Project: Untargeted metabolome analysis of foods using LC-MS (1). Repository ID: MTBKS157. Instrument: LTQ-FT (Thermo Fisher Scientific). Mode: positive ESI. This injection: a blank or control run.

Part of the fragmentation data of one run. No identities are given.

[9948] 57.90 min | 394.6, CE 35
strong (>30%): 319.4 341.2 358.7 376.0 377.1 385.2
medium (5-30%): 123.8 126.8 153.1 195.3 217.4 275.0 324.9 325.9 345.1 349.4 353.4 367.0

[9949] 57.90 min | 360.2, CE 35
strong (>30%): 179.1 219.6 256.8 271.4 293.1 306.7 307.5 324.8 329.3 342.2 343.1
medium (5-30%): 135.0 140.6 159.1 226.9 233.0 311.2 322.4

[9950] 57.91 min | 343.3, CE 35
strong (>30%): 325.3
medium (5-30%): 183.2 188.3 225.4 255.0
weak (<5%): 136.8 243.1 269.1 283.1 294.2 298.4 325.9

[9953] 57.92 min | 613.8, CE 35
strong (>30%): 240.2 479.1 517.4 567.9 595.7
medium (5-30%): 465.7 557.2 569.5 594.9 596.4

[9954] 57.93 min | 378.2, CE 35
strong (>30%): 342.5 360.1 361.1
medium (5-30%): 110.9 123.2 134.6 144.9 159.2 198.4 211.0 216.5 238.3 289.2 332.3 337.0 341.4 343.3 355.8

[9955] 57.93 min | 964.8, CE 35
strong (>30%): 507.4

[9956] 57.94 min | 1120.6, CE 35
strong (>30%): 878.2 990.3
medium (5-30%): 622.7 654.0 1103.1

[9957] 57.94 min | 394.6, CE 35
strong (>30%): 348.8 376.3 377.4
medium (5-30%): 194.9 262.8 269.1 276.9 287.0 298.2 311.1 329.3 335.2 337.0 340.7 343.2 358.9
weak (<5%): 138.9 271.0

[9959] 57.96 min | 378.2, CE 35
strong (>30%): 276.6 289.0 343.1 360.2 361.1
medium (5-30%): 140.8 153.5 155.2 169.2 179.3 205.2 210.4 211.2 216.2 217.1 329.1 355.1 363.3

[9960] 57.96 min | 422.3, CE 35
strong (>30%): 129.0 261.3 319.4 351.3 357.4 377.1 387.2
medium (5-30%): 174.9 205.3 263.2 264.9 277.2 317.2 317.9 334.5 341.6 382.2 404.9

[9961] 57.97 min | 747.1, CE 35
strong (>30%): 688.5 729.0
medium (5-30%): 277.6 377.3 746.7

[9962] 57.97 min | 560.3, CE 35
strong (>30%): 334.0 341.4 342.4 447.4 524.3 560.2
medium (5-30%): 499.1

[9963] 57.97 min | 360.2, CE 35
strong (>30%): 145.1 151.2 319.1 324.8 342.0
medium (5-30%): 88.4 172.8 213.3 217.3 240.6 251.1 267.3 343.1

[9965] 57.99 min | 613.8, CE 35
strong (>30%): 359.4 455.2 595.2 596.3
medium (5-30%): 576.3

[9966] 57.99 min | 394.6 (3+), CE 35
strong (>30%): 376.2 377.3
medium (5-30%): 141.3 151.0 180.2 195.3 223.2 251.1 266.2 279.7 293.5 335.5 350.1 351.1 353.1 359.2 367.4 1162.9

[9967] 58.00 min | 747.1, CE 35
strong (>30%): 317.1 728.2

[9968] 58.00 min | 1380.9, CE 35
strong (>30%): 601.2 695.6 1064.5 1363.1
medium (5-30%): 1230.4

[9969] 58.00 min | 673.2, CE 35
strong (>30%): 650.9
medium (5-30%): 554.4 655.0

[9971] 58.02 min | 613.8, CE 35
strong (>30%): 385.2 393.4 397.1 481.1 571.8 583.7
medium (5-30%): 523.7 596.4 614.0

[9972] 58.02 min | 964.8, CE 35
strong (>30%): 788.4
medium (5-30%): 944.9

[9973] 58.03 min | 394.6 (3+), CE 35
strong (>30%): 376.4 377.4
medium (5-30%): 142.9 146.9 166.1 194.9 221.2 237.1 289.2 301.0 307.3 315.1 337.3 347.0 348.2 359.2 366.2 372.7

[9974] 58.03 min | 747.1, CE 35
strong (>30%): 571.4 691.4

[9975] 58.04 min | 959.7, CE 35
strong (>30%): 938.4 942.1

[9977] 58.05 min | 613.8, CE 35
strong (>30%): 218.8 265.2 269.1 418.3 455.2 500.2 567.7 578.6 595.2 596.5
medium (5-30%): 198.7 371.0 382.9

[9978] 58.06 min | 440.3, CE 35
strong (>30%): 350.9 387.5 391.5 404.9 422.3

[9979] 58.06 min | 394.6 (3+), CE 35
strong (>30%): 377.4
medium (5-30%): 163.3 173.0 193.9 222.5 327.3 349.3 375.2 376.5
weak (<5%): 225.1 234.9 320.4 330.6 359.0 845.7

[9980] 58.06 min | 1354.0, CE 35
strong (>30%): 376.1

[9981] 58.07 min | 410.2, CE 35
strong (>30%): 147.0 155.3 331.2 367.2 392.3
medium (5-30%): 207.1 260.2 336.5 346.1 351.1 374.4 391.0 393.5

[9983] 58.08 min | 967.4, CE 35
strong (>30%): 809.0 873.7 925.1
medium (5-30%): 741.8

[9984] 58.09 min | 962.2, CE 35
strong (>30%): 331.3 895.5

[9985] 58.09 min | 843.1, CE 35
strong (>30%): 589.4 798.1 825.2

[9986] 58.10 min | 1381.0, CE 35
strong (>30%): 787.2

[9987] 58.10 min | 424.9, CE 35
strong (>30%): 406.1 407.3
medium (5-30%): 237.0 239.1 287.3 307.3 310.9 341.5 353.7 368.8 379.3 380.9 388.0 399.1
weak (<5%): 267.4 290.8 297.0

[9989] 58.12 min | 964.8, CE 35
strong (>30%): 946.7

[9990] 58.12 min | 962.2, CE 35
strong (>30%): 674.9 842.1 926.3 937.5

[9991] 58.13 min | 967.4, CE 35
strong (>30%): 354.0 937.6

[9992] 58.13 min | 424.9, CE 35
strong (>30%): 182.9 266.5 333.0 337.6 345.2 365.6 383.9 406.3 407.3 415.6
medium (5-30%): 173.2 195.2 256.4 269.1 336.2 376.2 379.4 408.2

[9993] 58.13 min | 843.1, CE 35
strong (>30%): 719.3 738.7 797.3 807.0 819.4
medium (5-30%): 503.7 602.1 825.1

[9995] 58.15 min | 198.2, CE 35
strong (>30%): 69.0 82.9 97.0 100.0 107.0 111.0
medium (5-30%): 80.8 81.6 92.9 95.1 120.9 123.2 128.1 134.6 156.1 177.7 180.1 198.1

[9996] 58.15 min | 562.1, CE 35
strong (>30%): 255.2 325.3 367.8 390.0 471.7 543.1 544.7
medium (5-30%): 173.0 335.3 476.4 515.9 521.9 524.0 526.0

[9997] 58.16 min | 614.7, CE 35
strong (>30%): 553.4 596.8
medium (5-30%): 367.2 527.6

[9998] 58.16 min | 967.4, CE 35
strong (>30%): 764.0

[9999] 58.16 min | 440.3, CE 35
strong (>30%): 409.2 422.2
medium (5-30%): 161.1 202.3 216.9 237.3 261.1 281.0 326.4 351.6 377.3 380.3 383.8 395.4 399.1 403.9 404.9 413.7

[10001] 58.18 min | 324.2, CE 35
strong (>30%): 268.2
weak (<5%): 212.1

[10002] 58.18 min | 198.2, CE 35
strong (>30%): 68.9 82.8 96.9 100.1 107.1 120.9 125.1 156.8 180.1
medium (5-30%): 70.9 80.9 86.0 93.0 95.0 114.1 128.1 142.0 181.3

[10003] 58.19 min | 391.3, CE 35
strong (>30%): 149.0 261.8 280.0 374.3
medium (5-30%): 113.7 150.1 156.7 166.9 168.1 178.9 194.9 251.2 272.8 275.1 296.7 311.1 329.0 356.8

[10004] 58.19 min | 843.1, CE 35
strong (>30%): 807.1
medium (5-30%): 824.5

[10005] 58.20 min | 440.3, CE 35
strong (>30%): 322.6 327.4 377.4 396.1 397.8 404.5 405.1 421.5 422.8
medium (5-30%): 158.9 179.3 226.2 268.2 284.1 329.1 348.4 353.2 423.6

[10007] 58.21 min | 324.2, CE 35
strong (>30%): 268.1
weak (<5%): 211.9 229.5 296.5

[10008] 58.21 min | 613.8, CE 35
strong (>30%): 279.5 458.2 523.4 595.2 596.5
medium (5-30%): 198.8 201.1 415.4 559.4

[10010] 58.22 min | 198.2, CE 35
strong (>30%): 82.9 93.0 95.0 97.0 107.0 111.0 125.1 128.1 163.0 180.1
medium (5-30%): 66.9 68.9 81.0 102.1 114.1 156.1 157.0 170.2

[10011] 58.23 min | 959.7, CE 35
strong (>30%): 786.8

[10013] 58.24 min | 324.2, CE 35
strong (>30%): 268.1
weak (<5%): 212.2

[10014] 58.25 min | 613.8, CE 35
strong (>30%): 537.4 595.2
medium (5-30%): 221.2 501.0 513.1 572.0

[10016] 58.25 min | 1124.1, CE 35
strong (>30%): 668.1 1105.8

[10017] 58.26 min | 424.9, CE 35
strong (>30%): 406.2 407.3
medium (5-30%): 157.0 169.2 193.5 199.3 235.3 297.5 317.2 319.1 324.4 335.1 339.6 343.2 365.6 379.5 390.2 404.3

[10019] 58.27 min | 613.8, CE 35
strong (>30%): 415.3

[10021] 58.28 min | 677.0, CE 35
strong (>30%): 493.5 658.6 668.3
medium (5-30%): 385.8 396.1 589.6

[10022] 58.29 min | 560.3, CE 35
strong (>30%): 262.2 466.1 516.4 533.4 542.1 557.7
medium (5-30%): 226.3 489.5

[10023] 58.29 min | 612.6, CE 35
strong (>30%): 529.8 568.6 594.1 612.7
medium (5-30%): 599.7

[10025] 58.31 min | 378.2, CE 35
strong (>30%): 288.6 343.2 360.5 361.2
medium (5-30%): 151.2 197.1 284.7 310.7 325.4 332.9 336.4 347.0

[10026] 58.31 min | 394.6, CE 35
strong (>30%): 273.1 323.3 345.2 349.4 376.5 377.2
medium (5-30%): 239.0 243.1 271.1 305.2 340.6 353.5 375.8

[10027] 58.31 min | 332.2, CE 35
strong (>30%): 226.8 287.3 314.5 315.2
medium (5-30%): 155.2 156.8 161.0 163.1 203.1 219.1 225.1 237.1 273.3 279.3 283.0 290.9 301.2 312.3

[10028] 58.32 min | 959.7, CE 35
strong (>30%): 808.3 876.0 913.2 944.9
medium (5-30%): 702.9

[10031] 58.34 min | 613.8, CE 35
strong (>30%): 379.4 476.7 517.3 539.6 567.9 596.4

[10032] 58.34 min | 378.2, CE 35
strong (>30%): 145.1 167.1 177.1 289.0 329.3 342.9 360.3 361.1
medium (5-30%): 129.0 152.9 192.8 205.1 207.0 216.7 245.1 306.2 337.2 347.8

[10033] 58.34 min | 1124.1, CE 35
strong (>30%): 330.5 839.9

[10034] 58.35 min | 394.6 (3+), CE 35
strong (>30%): 307.3 376.3 526.8
medium (5-30%): 116.8 135.0 243.3 267.2 317.7 327.0 345.1 350.8 377.0 377.7 728.4 1162.9

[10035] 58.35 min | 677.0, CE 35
strong (>30%): 486.2 624.5 660.0
medium (5-30%): 386.8 658.6

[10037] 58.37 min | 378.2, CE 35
strong (>30%): 149.1 233.2 329.1 337.1 360.3 361.0
medium (5-30%): 123.0 146.9 182.7 203.1 213.5 238.2 241.5 253.0 257.0 300.1 315.0 347.2

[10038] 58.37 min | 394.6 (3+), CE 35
strong (>30%): 358.9 364.9 377.3
medium (5-30%): 127.1 148.9 172.8 196.4 277.1 291.0 331.3 336.3 340.9 345.3 349.1 352.9 362.9 376.4 1057.7

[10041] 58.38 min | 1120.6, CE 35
strong (>30%): 339.4 532.3 615.0 1102.9

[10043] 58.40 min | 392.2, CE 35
strong (>30%): 149.1 166.9 168.1 271.1 280.1 287.5 356.5 357.2 361.7 374.0 377.0
medium (5-30%): 135.0 150.0 163.2 261.3 308.8 351.4 374.7

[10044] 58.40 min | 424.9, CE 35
strong (>30%): 206.2 267.3 285.3 324.0 365.3 367.4 389.3 406.9 425.0
medium (5-30%): 149.0 163.4 174.6 233.0 235.1 252.2 308.1 323.4 338.1
